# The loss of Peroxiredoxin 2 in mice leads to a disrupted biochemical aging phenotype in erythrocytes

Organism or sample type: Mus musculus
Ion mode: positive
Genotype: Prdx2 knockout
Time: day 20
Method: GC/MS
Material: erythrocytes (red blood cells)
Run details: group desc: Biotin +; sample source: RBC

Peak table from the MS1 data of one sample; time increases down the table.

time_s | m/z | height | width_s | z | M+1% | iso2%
857 | 149.1 | 7.0e4 | 2 | - | - | -
857 | 135.1 | 8.4e4 | 2 | - | - | -
857 | 134.0 | 7.2e4 | 1 | - | - | -
858 | 96.3 | 1.7e5 | 3 | - | - | -
858 | 415.3 | 8.2e4 | 3 | - | - | -
858 | 205.2 | 1.2e5 | 9 | - | - | -
858 | 267.1 | 1.6e5 | 6 | - | - | -
858 | 131.4 | 7.5e4 | 1 | - | - | -
858 | 57.1 | 7.0e4 | 1 | - | - | -
858 | 253.1 | 6.0e4 | 2 | - | - | -
858 | 77.2 | 5.9e4 | 2 | - | - | -
859 | 72.1 | 1.1e5 | 1 | - | - | -
859 | 97.2 | 7.8e4 | 1 | - | - | -
859 | 78.2 | 6.4e4 | 3 | - | - | -
859 | 401.2 | 6.0e4 | 2 | - | - | -
859 | 280.3 | 9.4e4 | 2 | - | - | -
859 | 145.1 | 6.3e4 | 2 | - | - | -
860 | 341.3 | 2.6e5 | 2 | - | - | -
860 | 204.6 | 5.9e4 | 2 | - | - | -
860 | 129.1 | 9.6e4 | 1 | - | - | -
860 | 146.6 | 1.6e5 | 2 | - | - | -
860 | 93.1 | 1.0e5 | 1 | - | - | -
860 | 96.9 | 6.6e4 | 3 | - | - | -
861 | 283.4 | 8.0e4 | 3 | - | - | -
861 | 325.5 | 7.7e4 | 2 | - | - | -
861 | 206.1 | 2.1e5 | 3 | - | - | -
861 | 298.7 | 7.1e4 | 2 | - | - | -
861 | 279.5 | 6.0e4 | 3 | - | - | -
861 | 354.9 | 1.0e5 | 4 | 1 | 36 | -
861 | 251.0 | 7.2e4 | 2 | - | - | -
861 | 328.1 | 7.0e4 | 1 | - | - | -
861 | 55.1 | 7.5e4 | 4 | - | - | -
861 | 430.0 | 6.4e4 | 1 | - | - | -
861 | 203.0 | 6.4e4 | 2 | - | - | -
862 | 313.3 | 6.6e4 | 2 | - | - | -
862 | 176.1 | 6.2e4 | 2 | - | - | -
862 | 249.1 | 7.3e4 | 1 | - | - | -
862 | 295.3 | 6.1e4 | 3 | - | - | -
863 | 133.1 | 2.2e5 | 9 | - | - | -
863 | 283.0 | 1.4e5 | 2 | - | - | -
